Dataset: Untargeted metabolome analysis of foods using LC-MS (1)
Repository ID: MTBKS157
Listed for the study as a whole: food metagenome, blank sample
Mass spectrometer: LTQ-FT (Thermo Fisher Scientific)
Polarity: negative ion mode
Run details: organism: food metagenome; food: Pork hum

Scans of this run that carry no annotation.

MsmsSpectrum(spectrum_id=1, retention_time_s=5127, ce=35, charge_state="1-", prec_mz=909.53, ms2=[(329.37, 100), (627.44, 62), (465.21, 61), (850.54, 56), (417.37, 19), (849.46, 14), (597.47, 13), (747.64, 12), (579.34, 11), (728.90, 10), (281.40, 8), (315.18, 7), (297.11, 7), (777.83, 7), (865.43, 5), (607.08, 5), (645.09, 5), (758.70, 4), (798.36, 4), (864.49, 4)])

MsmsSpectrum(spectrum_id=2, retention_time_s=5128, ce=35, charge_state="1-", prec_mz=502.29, ms2=[(305.29, 100)])

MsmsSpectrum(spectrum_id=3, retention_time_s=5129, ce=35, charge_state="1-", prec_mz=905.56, ms2=[(452.47, 100), (255.21, 10), (795.44, 8), (609.40, 8), (463.38, 8), (593.57, 7), (311.51, 7), (773.51, 7), (859.26, 6), (845.39, 6), (738.59, 5), (607.41, 5), (885.92, 5), (843.28, 5), (580.37, 5), (879.32, 5), (473.53, 5), (295.26, 4)])

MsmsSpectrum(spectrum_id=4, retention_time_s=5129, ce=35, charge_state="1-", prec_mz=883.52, ms2=[(329.28, 100), (627.34, 39), (465.22, 30), (571.39, 23), (553.33, 23), (330.37, 20), (628.41, 13), (804.49, 12), (466.37, 12), (391.31, 11), (255.30, 11), (721.49, 9), (572.30, 7), (722.59, 7), (825.33, 6), (256.27, 5)])

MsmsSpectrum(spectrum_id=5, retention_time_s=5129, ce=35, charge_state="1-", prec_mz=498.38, ms2=[(462.13, 100), (309.34, 42), (460.25, 40), (438.38, 40), (463.18, 21), (481.33, 18), (451.64, 17), (480.11, 13), (454.18, 13), (452.26, 11), (273.16, 9), (257.17, 9), (286.36, 8), (271.72, 8), (498.63, 7), (259.00, 6), (298.07, 5), (398.10, 5), (346.14, 5), (301.28, 4), (443.67, 4), (465.39, 4)])

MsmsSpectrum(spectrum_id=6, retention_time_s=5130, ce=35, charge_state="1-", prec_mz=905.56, ms2=[(452.42, 100), (846.60, 72), (847.63, 67), (767.41, 57), (453.36, 42), (425.14, 35), (625.37, 28), (886.17, 28), (471.92, 24), (808.69, 15), (723.56, 15), (692.54, 14), (295.46, 14), (860.77, 13), (726.59, 10), (816.82, 9), (806.33, 8), (888.57, 8), (315.01, 8), (843.84, 8), (329.40, 7), (889.67, 7)])

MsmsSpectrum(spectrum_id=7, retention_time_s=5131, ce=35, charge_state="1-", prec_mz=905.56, ms2=[(452.32, 100), (609.38, 22), (845.73, 16), (255.38, 14), (886.06, 13), (429.15, 11), (846.51, 10), (843.82, 8)])

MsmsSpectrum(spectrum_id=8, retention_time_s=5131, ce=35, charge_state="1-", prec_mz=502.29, ms2=[(305.26, 100)])

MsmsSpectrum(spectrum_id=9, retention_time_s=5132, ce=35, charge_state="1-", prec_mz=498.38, ms2=[(309.43, 100), (462.37, 81), (480.27, 50), (438.35, 47), (481.19, 42), (426.36, 37), (460.07, 36), (437.43, 31), (479.55, 31), (340.42, 27), (452.36, 24), (463.43, 20), (311.50, 18), (250.13, 17), (436.19, 16), (355.15, 15), (453.55, 15), (446.23, 14), (292.29, 14), (252.17, 12), (242.96, 12), (257.35, 12)])

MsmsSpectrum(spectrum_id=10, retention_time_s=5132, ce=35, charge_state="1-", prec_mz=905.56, ms2=[(847.34, 100), (453.39, 48), (886.16, 38), (452.24, 24), (868.58, 23), (804.66, 20), (643.95, 20), (755.74, 20), (853.83, 19), (505.54, 19), (846.53, 17), (593.41, 16), (889.09, 12), (835.68, 10), (681.83, 9), (805.93, 9), (838.27, 8), (256.19, 6), (791.76, 6), (842.44, 5), (745.46, 4)])

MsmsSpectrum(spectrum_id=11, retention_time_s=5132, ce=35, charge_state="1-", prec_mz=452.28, ms2=[(256.27, 100), (255.33, 40), (257.27, 11)])

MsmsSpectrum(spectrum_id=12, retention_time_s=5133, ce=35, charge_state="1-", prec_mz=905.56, ms2=[(847.51, 100), (452.35, 77), (835.31, 45), (311.20, 38), (888.34, 29), (255.59, 29), (623.51, 28), (453.49, 25), (709.41, 24), (776.20, 23), (826.65, 18), (448.13, 14), (844.00, 13), (775.54, 13), (886.25, 11), (327.49, 10), (808.61, 7)])

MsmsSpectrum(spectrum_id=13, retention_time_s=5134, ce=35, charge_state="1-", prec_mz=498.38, ms2=[(462.29, 100), (309.39, 67), (438.45, 58), (480.25, 43), (460.15, 42), (451.96, 25), (481.23, 25), (301.46, 22), (441.35, 17), (452.74, 16), (353.27, 12), (354.87, 12), (463.25, 12), (454.35, 11), (214.16, 10), (455.16, 9), (278.86, 9), (448.35, 8), (369.37, 7), (302.06, 7), (203.02, 7), (350.19, 6)])

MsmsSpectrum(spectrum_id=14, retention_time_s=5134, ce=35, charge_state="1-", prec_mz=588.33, ms2=[(528.30, 100)])

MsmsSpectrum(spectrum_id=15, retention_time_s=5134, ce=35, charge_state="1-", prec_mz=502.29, ms2=[(305.31, 100)])

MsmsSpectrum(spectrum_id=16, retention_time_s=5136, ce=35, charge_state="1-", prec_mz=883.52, ms2=[(329.24, 100), (627.41, 38), (465.31, 33), (721.47, 23), (571.45, 18), (553.37, 17), (391.31, 9), (255.21, 8), (703.60, 7), (464.54, 5), (626.43, 5)])

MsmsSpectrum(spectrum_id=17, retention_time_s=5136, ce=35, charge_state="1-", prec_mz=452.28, ms2=[(256.24, 100), (255.42, 53), (257.22, 15)])

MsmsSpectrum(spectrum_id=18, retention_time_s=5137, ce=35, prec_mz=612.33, ms2=[(552.32, 100)])

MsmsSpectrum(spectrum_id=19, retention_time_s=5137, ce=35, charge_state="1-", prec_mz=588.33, ms2=[(528.32, 100)])

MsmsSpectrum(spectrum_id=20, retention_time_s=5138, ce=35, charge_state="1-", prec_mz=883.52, ms2=[(329.36, 100), (465.33, 48), (627.40, 45), (553.36, 23), (721.51, 22), (571.41, 18), (391.33, 8), (255.36, 6), (703.58, 6), (327.39, 5), (297.16, 5)])

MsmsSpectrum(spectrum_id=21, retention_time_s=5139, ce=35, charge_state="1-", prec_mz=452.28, ms2=[(256.28, 100), (255.34, 44), (257.26, 14)])

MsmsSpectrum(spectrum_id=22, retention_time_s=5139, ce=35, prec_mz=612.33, ms2=[(552.33, 100)])

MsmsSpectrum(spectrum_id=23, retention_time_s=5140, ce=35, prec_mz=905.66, ms2=[(452.38, 100), (255.38, 13), (886.05, 8)])

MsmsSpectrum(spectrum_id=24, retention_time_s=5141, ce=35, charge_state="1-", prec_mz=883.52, ms2=[(329.38, 100), (627.39, 33), (465.39, 33), (553.36, 23), (571.35, 15), (721.70, 8), (703.49, 8), (391.27, 8), (327.38, 7), (255.31, 7), (311.46, 5)])

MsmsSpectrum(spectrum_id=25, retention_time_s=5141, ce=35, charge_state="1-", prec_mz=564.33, ms2=[(504.31, 100)])

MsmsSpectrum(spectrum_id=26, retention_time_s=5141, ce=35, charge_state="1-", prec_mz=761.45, ms2=[(743.53, 100), (293.35, 17), (329.41, 13), (695.43, 7)])

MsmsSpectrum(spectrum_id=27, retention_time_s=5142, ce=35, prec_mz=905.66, ms2=[(452.25, 100), (255.27, 11), (463.04, 5)])

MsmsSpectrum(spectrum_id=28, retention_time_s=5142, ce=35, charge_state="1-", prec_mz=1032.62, ms2=[(452.35, 100), (958.86, 13), (595.95, 11), (1015.98, 8), (541.27, 6), (641.16, 6)])

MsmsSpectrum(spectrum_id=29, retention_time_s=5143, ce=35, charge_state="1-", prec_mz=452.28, ms2=[(255.25, 100)])

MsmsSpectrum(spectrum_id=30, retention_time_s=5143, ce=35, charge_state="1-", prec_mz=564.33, ms2=[(504.32, 100)])

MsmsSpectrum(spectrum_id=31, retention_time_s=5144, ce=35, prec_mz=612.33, ms2=[(552.34, 100)])

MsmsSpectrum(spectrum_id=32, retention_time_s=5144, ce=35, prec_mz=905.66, ms2=[(452.36, 100), (255.40, 5)])

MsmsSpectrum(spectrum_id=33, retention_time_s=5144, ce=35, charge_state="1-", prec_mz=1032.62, ms2=[(1011.72, 100), (452.35, 63), (976.32, 28), (579.28, 27), (958.37, 25), (647.57, 20), (950.76, 12), (973.49, 8)])

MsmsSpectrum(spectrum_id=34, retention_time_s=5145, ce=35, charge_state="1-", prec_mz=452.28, ms2=[(255.21, 100)])

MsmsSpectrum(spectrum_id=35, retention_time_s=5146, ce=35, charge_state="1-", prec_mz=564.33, ms2=[(504.33, 100)])

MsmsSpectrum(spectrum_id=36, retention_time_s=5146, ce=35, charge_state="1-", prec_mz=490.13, ms2=[(454.20, 100)])

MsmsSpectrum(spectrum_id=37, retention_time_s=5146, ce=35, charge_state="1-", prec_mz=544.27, ms2=[(457.29, 100)])

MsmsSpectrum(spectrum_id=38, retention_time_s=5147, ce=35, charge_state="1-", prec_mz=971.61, ms2=[(452.36, 100), (935.77, 5)])

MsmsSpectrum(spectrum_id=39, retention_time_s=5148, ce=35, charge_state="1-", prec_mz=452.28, ms2=[(255.26, 100)])

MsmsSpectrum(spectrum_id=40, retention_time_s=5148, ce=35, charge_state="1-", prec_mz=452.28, ms2=[(255.24, 100), (256.26, 32)])

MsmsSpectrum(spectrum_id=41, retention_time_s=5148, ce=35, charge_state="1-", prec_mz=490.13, ms2=[(454.20, 100), (293.34, 5)])

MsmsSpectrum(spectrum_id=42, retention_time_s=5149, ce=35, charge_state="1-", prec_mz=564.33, ms2=[(504.38, 100), (505.36, 23)])

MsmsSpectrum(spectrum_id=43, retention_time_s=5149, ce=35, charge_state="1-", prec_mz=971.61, ms2=[(452.32, 100)])

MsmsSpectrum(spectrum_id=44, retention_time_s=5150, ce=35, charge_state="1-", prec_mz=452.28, ms2=[(255.29, 100), (256.25, 18)])

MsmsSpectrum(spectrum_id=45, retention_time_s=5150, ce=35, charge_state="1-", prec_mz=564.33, ms2=[(504.33, 100), (505.33, 15)])

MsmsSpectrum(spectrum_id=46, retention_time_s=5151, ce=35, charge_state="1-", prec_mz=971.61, ms2=[(452.33, 100)])

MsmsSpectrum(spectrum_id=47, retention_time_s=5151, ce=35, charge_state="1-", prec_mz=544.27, ms2=[(457.28, 100)])

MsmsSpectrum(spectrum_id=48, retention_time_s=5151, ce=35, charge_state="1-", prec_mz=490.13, ms2=[(454.20, 100), (293.30, 8)])

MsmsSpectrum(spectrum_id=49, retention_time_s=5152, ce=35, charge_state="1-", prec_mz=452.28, ms2=[(255.27, 100), (256.26, 18)])

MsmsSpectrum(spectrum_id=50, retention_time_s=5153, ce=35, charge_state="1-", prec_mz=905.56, ms2=[(452.47, 100), (886.21, 25), (845.70, 16), (385.51, 14), (725.57, 10), (625.44, 10), (689.38, 9), (869.19, 9), (773.45, 9), (846.50, 7), (825.57, 5), (453.36, 4)])

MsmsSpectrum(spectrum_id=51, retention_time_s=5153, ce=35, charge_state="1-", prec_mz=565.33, ms2=[(504.36, 100), (505.33, 30)])

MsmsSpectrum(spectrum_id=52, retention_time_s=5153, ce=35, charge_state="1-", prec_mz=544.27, ms2=[(457.30, 100)])

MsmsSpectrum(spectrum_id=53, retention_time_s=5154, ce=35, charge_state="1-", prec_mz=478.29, ms2=[(281.27, 100)])

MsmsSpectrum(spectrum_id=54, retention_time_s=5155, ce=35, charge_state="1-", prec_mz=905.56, ms2=[(452.16, 100), (867.03, 23), (867.85, 19), (883.55, 18), (454.56, 11), (577.37, 11), (743.36, 10), (589.31, 10), (597.43, 9), (818.81, 9), (725.35, 9), (295.39, 8), (466.21, 8), (594.32, 7), (758.02, 7), (887.54, 7), (410.48, 5), (281.34, 4), (592.07, 4)])

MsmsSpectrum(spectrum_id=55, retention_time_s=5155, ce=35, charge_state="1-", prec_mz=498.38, ms2=[(462.24, 100), (438.32, 94), (410.32, 61), (480.75, 60), (452.13, 57), (481.44, 44), (309.45, 42), (354.92, 38), (420.19, 37), (387.53, 28), (460.33, 28), (357.82, 27), (498.67, 26), (180.83, 25), (206.83, 23), (450.72, 21), (287.24, 20), (356.05, 17), (425.60, 17), (258.37, 17), (454.30, 16), (418.34, 15)])

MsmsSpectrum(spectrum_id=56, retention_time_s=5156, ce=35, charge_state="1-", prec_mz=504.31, ms2=[(279.25, 100), (468.22, 5)])

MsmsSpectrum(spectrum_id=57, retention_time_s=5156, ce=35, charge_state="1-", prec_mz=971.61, ms2=[(452.36, 100), (453.43, 33), (954.49, 5), (957.45, 4)])

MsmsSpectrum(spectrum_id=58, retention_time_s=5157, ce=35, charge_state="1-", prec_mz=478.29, ms2=[(281.24, 100)])

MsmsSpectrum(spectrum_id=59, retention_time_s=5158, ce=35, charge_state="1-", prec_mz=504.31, ms2=[(279.27, 100)])

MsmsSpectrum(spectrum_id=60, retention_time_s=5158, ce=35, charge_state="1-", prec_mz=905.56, ms2=[(452.31, 100), (886.10, 61), (741.82, 50), (533.01, 47), (255.23, 36), (676.15, 31), (869.34, 28), (743.69, 27), (609.65, 24), (583.37, 23), (840.99, 20), (449.22, 17), (846.38, 17), (817.67, 16), (462.97, 14), (729.59, 11), (859.06, 8), (623.14, 7), (847.55, 7), (544.37, 4)])

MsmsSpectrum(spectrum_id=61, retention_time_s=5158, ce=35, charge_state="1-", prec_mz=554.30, ms2=[(504.41, 100), (493.39, 5)])

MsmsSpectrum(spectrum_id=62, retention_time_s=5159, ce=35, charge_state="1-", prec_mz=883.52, ms2=[(329.27, 100), (465.35, 36), (627.36, 36), (721.50, 25), (330.32, 23), (628.52, 16), (553.33, 16), (391.32, 15), (804.57, 10), (571.41, 9), (466.34, 8), (645.47, 8), (722.56, 5), (554.24, 5), (293.39, 5), (255.29, 4)])

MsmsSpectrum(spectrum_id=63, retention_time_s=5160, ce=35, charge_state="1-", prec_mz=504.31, ms2=[(279.24, 100)])
